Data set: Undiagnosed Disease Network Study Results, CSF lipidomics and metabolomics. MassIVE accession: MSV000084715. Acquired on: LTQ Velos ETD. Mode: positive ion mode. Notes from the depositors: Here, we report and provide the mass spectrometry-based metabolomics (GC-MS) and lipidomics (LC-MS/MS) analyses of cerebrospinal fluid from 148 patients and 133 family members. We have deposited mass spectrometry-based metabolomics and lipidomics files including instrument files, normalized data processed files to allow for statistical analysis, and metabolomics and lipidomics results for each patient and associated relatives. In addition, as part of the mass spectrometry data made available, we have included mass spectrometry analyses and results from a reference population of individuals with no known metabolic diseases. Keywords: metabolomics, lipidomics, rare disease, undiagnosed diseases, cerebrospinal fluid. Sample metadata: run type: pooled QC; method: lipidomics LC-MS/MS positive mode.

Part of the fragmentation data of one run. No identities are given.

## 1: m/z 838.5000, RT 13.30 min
> 20 %: 382.059,561.202,600.259,601.275,620.234,805.399
≤ 20 %: 241.068,270.081,370.068,402.079,588.238,602.207,763.337,764.362,781.374,782.359,810.417,820.372

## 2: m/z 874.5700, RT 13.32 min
> 20 %: 738.114,739.257,789.447,817.385,836.754,838.564,856.609
≤ 20 %: 617.243,656.360,676.880,733.475,787.414,806.574,811.632,812.785,815.732,818.398,857.698

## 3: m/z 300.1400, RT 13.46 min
> 20 %: 123.121,127.981,224.896,254.177,265.209,282.019,283.079
≤ 20 %: 98.125,112.059,130.040,144.003,153.116,194.167,206.050,208.966,214.959,240.185,245.082

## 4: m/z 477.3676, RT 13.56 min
> 20 %: 417.148,459.283,460.324
≤ 20 %: 151.168,255.164,357.014,391.654,392.973,395.315,403.320,415.297,418.306,419.140,421.306,431.337,441.277,445.456,469.132

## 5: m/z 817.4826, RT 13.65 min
> 20 %: 282.920,535.368,557.361
≤ 20 %: 264.938,547.140,575.339

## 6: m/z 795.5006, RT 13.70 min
> 20 %: 535.459,710.034,711.178,733.103,739.493,777.014,777.701,778.601
≤ 20 %: 475.422,483.338,605.497,701.453,721.540,735.111,736.563,760.632,764.199,782.246

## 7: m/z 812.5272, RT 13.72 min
> 20 %: 467.299,537.288,676.076,677.057,692.209,727.292,728.211,752.547,753.309,754.354,757.293,776.430,794.552,795.507
≤ 20 %: 437.066,546.362,671.263,731.243

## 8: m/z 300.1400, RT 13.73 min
> 20 %: 264.155,282.299,283.136
≤ 20 %: 97.076,114.097,127.885,136.100,168.099,181.119,198.098,200.195,202.121,204.114,210.169,215.013,226.206,237.168,272.306

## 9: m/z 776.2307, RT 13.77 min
> 20 %: 223.064,281.050,285.009,299.061,341.017,355.069,359.027
≤ 20 %: 149.045,184.073,213.836,225.042,266.999,313.119,334.728,371.101,429.089,439.282,507.979

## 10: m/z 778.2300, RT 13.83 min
> 20 %: 440.257,505.077,742.932
≤ 20 %: 281.000,355.095,357.094,371.091,373.107,429.120,431.086,439.172,441.214,445.032,447.115,503.057,504.031,521.139,760.477

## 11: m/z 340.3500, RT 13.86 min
> 20 %: 305.234,323.247
≤ 20 %: 227.124,228.154,242.163,255.187,256.205,269.289,270.189,283.240,284.193,303.225,304.264,322.280

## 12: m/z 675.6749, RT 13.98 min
> 20 %: 184.073,185.077
≤ 20 %: 99.971,125.000,186.078,230.940,241.139,372.836,404.168,420.069,424.432,473.126,518.683

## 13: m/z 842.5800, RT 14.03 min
> 20 %: 391.357,504.416,538.167,571.021,611.389,668.377,697.555,722.447,754.725,757.283,782.769,786.442,788.159,806.446,808.514,824.476,825.140,837.193

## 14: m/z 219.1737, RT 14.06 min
> 20 %: 203.128
≤ 20 %: 121.042,137.167,159.096,163.148,199.982,201.172

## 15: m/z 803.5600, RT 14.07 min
> 20 %: 219.089,220.063,786.275
≤ 20 %: 203.045,204.020,221.079,561.137,562.184,729.572,730.322,785.120

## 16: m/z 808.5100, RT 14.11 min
> 20 %: 370.174,371.177,589.344,808.514
≤ 20 %: 152.007,153.011,219.174,220.178,241.156,242.160,372.179,588.341,590.348

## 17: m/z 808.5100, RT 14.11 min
> 20 %: 370.133,371.113,588.342,589.281,590.235
≤ 20 %: 241.090,242.099,372.080

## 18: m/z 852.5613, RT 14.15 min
> 20 %: 111.901,164.163,239.191,374.145,416.177,464.968,481.407,567.558,634.350,645.586,721.515,801.316,809.506
≤ 20 %: 503.374

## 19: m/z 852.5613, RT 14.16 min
> 20 %: 634.334,635.328,834.841,835.576
≤ 20 %: 416.409,417.418,438.347,495.365,538.703,631.930,632.777,737.882,767.229,792.395,794.741,833.949,843.452,844.720

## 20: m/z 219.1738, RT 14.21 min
> 20 %: 203.159
≤ 20 %: 119.117,123.093,140.949,158.985,161.075,162.802,201.001,204.120

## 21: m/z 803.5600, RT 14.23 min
> 20 %: 219.174,220.177
≤ 20 %: 221.181

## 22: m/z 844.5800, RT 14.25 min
> 20 %: 732.255,759.291,788.388
≤ 20 %: 568.645,581.024,582.195,626.399,641.287,644.296,680.613,717.252,781.144,781.805,784.989,787.331,799.472,826.410,827.336

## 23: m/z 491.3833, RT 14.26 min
> 20 %: 403.336,431.186,435.194,473.307,474.274,482.770
≤ 20 %: 305.089,331.233,379.215,408.982,417.052,423.186,433.294,434.287,445.180,448.362,455.309,472.095

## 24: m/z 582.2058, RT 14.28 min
> 20 %: 237.032,533.056
≤ 20 %: 311.035,371.004,532.440

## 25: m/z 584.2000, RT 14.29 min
> 20 %: 237.079,238.080,239.076
≤ 20 %: 311.097,312.098,313.096

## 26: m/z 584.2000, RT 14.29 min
> 20 %: 237.025,535.092
≤ 20 %: 238.022,239.037,313.099,373.025,534.170

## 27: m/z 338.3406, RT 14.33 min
> 20 %: 303.303,321.322
≤ 20 %: 95.091,111.140,125.109,135.132,149.048,156.005,163.147,177.128,184.222,191.172,198.177,212.170,226.184,240.195,254.272,282.295

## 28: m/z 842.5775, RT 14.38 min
> 20 %: 409.375,486.177,488.538,511.345,578.275,683.733,698.662,757.012,804.902,823.208,824.567
≤ 20 %: 393.188,478.254,496.404,654.344,656.967,674.598,810.443

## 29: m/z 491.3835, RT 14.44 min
> 20 %: 431.295,473.277,482.889,491.390
≤ 20 %: 122.995,191.060,269.228,343.080,371.239,403.285,405.901,407.043,417.314,433.261,435.320,445.252,466.037,474.205

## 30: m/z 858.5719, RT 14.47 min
> 20 %: 722.234,773.258,795.217,799.453,813.712,826.565,840.614,841.663
≤ 20 %: 508.193,577.308,643.555,673.492,716.652,774.145,798.746,800.484,802.624,822.562

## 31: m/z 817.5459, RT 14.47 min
> 20 %: 219.174,283.018
≤ 20 %: 179.106,196.092,304.748,363.203,367.976,374.858,513.154,582.397,618.200,772.971

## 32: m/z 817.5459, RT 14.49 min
> 20 %: 219.117,744.174
≤ 20 %: 179.099,203.051,220.061,520.188,576.194,631.621,632.356,687.149,688.333,733.057,742.810,757.619,759.382,772.581,799.656,800.520

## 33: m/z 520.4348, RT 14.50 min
> 20 %: 433.370,502.452,503.319
≤ 20 %: 186.057,197.190,309.260,312.981,327.208,357.261,385.253,435.094,435.913,460.319,461.307,462.201,478.515,484.435,485.367

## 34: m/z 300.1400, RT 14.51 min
> 20 %: 282.255,283.138,300.140
≤ 20 %: 98.081,107.861,114.060,185.056,200.200,208.850,212.142,238.234,240.099,241.032,245.196,254.748,264.910,269.184,272.180

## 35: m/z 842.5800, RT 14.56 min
> 20 %: 486.355,530.117,707.054,756.155,757.083,757.935,775.635,779.346,783.599,824.390,825.443
≤ 20 %: 505.358,549.522,719.259,747.337,782.460,787.455,807.575

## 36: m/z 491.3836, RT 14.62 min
> 20 %: 431.215,433.321,473.266,474.354,482.782
≤ 20 %: 338.803,351.078,355.283,371.150,403.189,405.992,429.320,435.246,445.451,447.543,455.518,456.343,483.501

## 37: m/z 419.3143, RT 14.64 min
> 20 %: 148.946,275.256,293.164
≤ 20 %: 127.056

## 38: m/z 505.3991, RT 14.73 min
> 20 %: 487.418,488.497,496.764,497.415
≤ 20 %: 333.279,377.254,385.253,391.366,407.369,417.355,420.135,420.940,431.275,445.475,446.298,447.070,459.512,469.537

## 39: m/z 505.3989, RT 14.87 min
> 20 %: 417.275,445.296,487.483,496.984
≤ 20 %: 123.033,321.398,337.347,344.181,374.438,379.011,420.179,420.946,429.650,431.324,473.478,479.119,488.317,495.975

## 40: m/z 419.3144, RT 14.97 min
> 20 %: 148.952,275.176
≤ 20 %: 127.049,273.066,293.121,363.352

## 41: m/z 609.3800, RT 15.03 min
> 20 %: 363.156,419.217,475.199,553.256,591.372,592.209
≤ 20 %: 343.191,421.339,521.436,523.888,546.045,548.240,549.277,550.956,552.408,554.333,573.403,590.708

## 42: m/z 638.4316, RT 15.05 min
> 20 %: 548.581,551.398,582.176,620.427
≤ 20 %: 298.189,312.997,404.273,420.907,444.959,481.322,495.404,534.197,553.257,579.424,591.454,602.871,621.636,629.896

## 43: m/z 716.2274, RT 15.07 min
> 20 %: 237.079,281.051,285.010,341.018,355.070,359.028
≤ 20 %: 149.045,163.060,207.032,221.084,223.064,225.043,266.999,297.084,299.061,311.098,371.101,429.088

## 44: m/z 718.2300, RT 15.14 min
> 20 %: 429.020,430.080,430.979,447.060,669.054,683.100
≤ 20 %: 281.080,354.974,357.017,371.085,372.121,373.079,444.971,446.039,469.264,653.148,668.181,682.295

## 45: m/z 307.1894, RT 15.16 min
> 20 %: 85.077,141.028,148.939,166.978
≤ 20 %: 71.035,99.022,289.101

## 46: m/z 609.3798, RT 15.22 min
> 20 %: 354.925,479.201,521.310,524.131,533.374,535.235,545.473,548.309,549.213,551.226,553.287,563.439,573.428,591.265,592.362
≤ 20 %: 461.126,470.245,472.726

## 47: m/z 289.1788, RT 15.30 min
> 20 %: 165.165,166.124,211.209,271.323,272.263
≤ 20 %: 119.000,129.007,137.146,138.180,139.101,164.179,166.875,200.988,227.264,232.125,243.182,248.186,273.280

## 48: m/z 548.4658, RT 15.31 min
> 20 %: 345.137,363.148
≤ 20 %: 98.943,100.988,178.111,222.990,249.966,265.011,319.157,346.140,348.134,349.130,364.154,367.139,385.181,470.504,543.542

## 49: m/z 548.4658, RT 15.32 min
> 20 %: 345.040,530.383
≤ 20 %: 306.097,346.039,349.040,363.133,385.147,390.192,408.130,409.149,430.376,463.298,488.287,489.339,502.517,507.448,531.284,539.781

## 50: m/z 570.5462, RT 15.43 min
> 20 %: 225.165,254.265,272.278
≤ 20 %: 121.020,123.025,135.001,137.035,149.068,151.124,153.068,158.151,163.101,172.028,207.258,328.338,496.472,514.487,553.502

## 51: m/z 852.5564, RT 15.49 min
> 20 %: 283.013,570.516,592.511
≤ 20 %: 265.096,610.460

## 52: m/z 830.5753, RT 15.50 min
> 20 %: 184.067,570.548,645.490,685.386,784.640
≤ 20 %: 541.252,550.394,644.551,674.496,684.329,686.554,688.602,714.429,730.480,771.834,801.554,812.663,813.656

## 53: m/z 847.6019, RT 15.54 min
> 20 %: 255.011,420.467,507.333,529.179,568.850,579.339,600.291,623.880,625.342,630.447,667.003,675.340,756.286,773.270,787.565,788.337,829.681,830.342

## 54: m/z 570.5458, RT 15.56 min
> 20 %: 225.134,272.231
≤ 20 %: 120.997,122.993,135.072,136.990,149.148,151.093,152.994,158.111,163.018,207.205,254.309,271.248,273.141,328.354,496.542,514.412

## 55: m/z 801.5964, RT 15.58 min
> 20 %: 607.305,635.351,636.331,652.304
≤ 20 %: 183.952,219.068,222.009,425.145,463.215,523.237,592.307,606.255,608.289,634.337,637.312,755.468

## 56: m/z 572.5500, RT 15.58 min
> 20 %: 225.113,226.120,254.234,255.211,272.226,273.235
≤ 20 %: 122.980,134.981,136.020,137.038,149.052,162.931,274.241,328.245,329.261,497.502,498.504,515.512

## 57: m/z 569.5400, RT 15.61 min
> 20 %: 225.109,254.223,272.222
≤ 20 %: 121.068,123.014,135.026,137.009,149.027,151.057,153.120,158.093,163.001,172.104,207.127,271.303,328.277,496.444,514.465

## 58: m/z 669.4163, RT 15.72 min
> 20 %: 609.461,611.398,613.264,651.515
≤ 20 %: 197.093,239.135,321.323,369.227,407.348,500.590,523.733,541.100,557.250,580.480,584.464,604.258,607.193,634.658

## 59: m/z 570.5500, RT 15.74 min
> 20 %: 272.259,513.259,514.195,515.159
≤ 20 %: 123.059,134.981,137.066,149.041,225.150,254.311,273.278,328.283,457.145,458.194,459.132,496.482,553.330

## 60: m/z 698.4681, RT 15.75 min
> 20 %: 611.271
≤ 20 %: 385.125,583.305,603.392,680.485,681.424,690.178

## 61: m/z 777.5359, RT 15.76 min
> 20 %: 207.998,570.547
≤ 20 %: 110.021,120.966,272.297,592.529,690.505

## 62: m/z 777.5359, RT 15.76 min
> 20 %: 207.879,570.477,592.431,679.474,690.420
≤ 20 %: 461.163,488.202,535.244,569.520,610.459,689.612

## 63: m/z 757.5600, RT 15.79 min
> 20 %: 572.554
≤ 20 %: 95.085,109.101,123.118,225.222,226.225,272.297,273.300,347.339,570.548,571.550

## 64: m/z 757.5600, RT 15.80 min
> 20 %: 571.635,572.533
≤ 20 %: 570.531

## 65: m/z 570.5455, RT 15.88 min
> 20 %: 225.261,272.312,570.541
≤ 20 %: 121.044,123.117,125.073,135.018,137.045,144.150,149.156,151.143,153.122,158.193,207.229,283.276,328.380,496.520,514.418

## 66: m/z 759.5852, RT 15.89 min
> 20 %: 570.450,572.462,574.453,701.338,741.723,742.440
≤ 20 %: 249.099,341.060,356.140,500.200,504.473,522.342,550.436,573.624,628.296,632.440,713.717,740.876

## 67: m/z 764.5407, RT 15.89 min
> 20 %: 194.914,570.496,592.461
≤ 20 %: 176.888,448.210,522.250,569.836,591.689,610.560

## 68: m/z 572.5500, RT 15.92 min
> 20 %: 225.124,226.122,254.205,272.207,273.214
≤ 20 %: 135.000,136.079,137.002,149.084,150.041,207.128,227.113,255.217,274.231,328.227,329.238,497.430,498.484

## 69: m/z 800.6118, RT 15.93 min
> 20 %: 184.072,230.998,511.218,570.660,581.432,582.332,688.449,713.518,744.468,782.529,800.623
≤ 20 %: 363.253,364.285,525.204,526.308,646.535,743.532,781.631

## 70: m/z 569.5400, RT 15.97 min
> 20 %: 225.119,254.233,272.212
≤ 20 %: 120.988,123.009,134.994,137.041,149.036,151.150,153.025,158.088,163.002,172.148,207.131,328.263,496.411,514.578

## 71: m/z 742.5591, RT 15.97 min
> 20 %: 570.550
≤ 20 %: 299.321,331.210,346.400,453.362,481.496,522.496,524.368,527.661,564.513,654.896,659.617,684.467,698.416,724.567,725.638,737.296,742.569

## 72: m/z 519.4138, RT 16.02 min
> 20 %: 501.360,502.392
≤ 20 %: 123.094,124.998,231.217,267.094,344.303,349.417,403.228,431.286,432.419,458.436,459.300,460.335,461.313,473.687,483.680,484.415

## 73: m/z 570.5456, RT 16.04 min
> 20 %: 225.151,254.287,272.269,273.287
≤ 20 %: 121.015,123.034,135.012,136.005,137.085,149.092,153.053,172.178,207.175,226.208,255.257,328.347,496.449,497.506

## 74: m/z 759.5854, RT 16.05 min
> 20 %: 281.138,283.182,502.998,504.168,505.190,553.299,570.683,592.382,610.506,629.418,699.521,701.522,725.643,741.722,742.466
≤ 20 %: 300.263,324.214,671.630
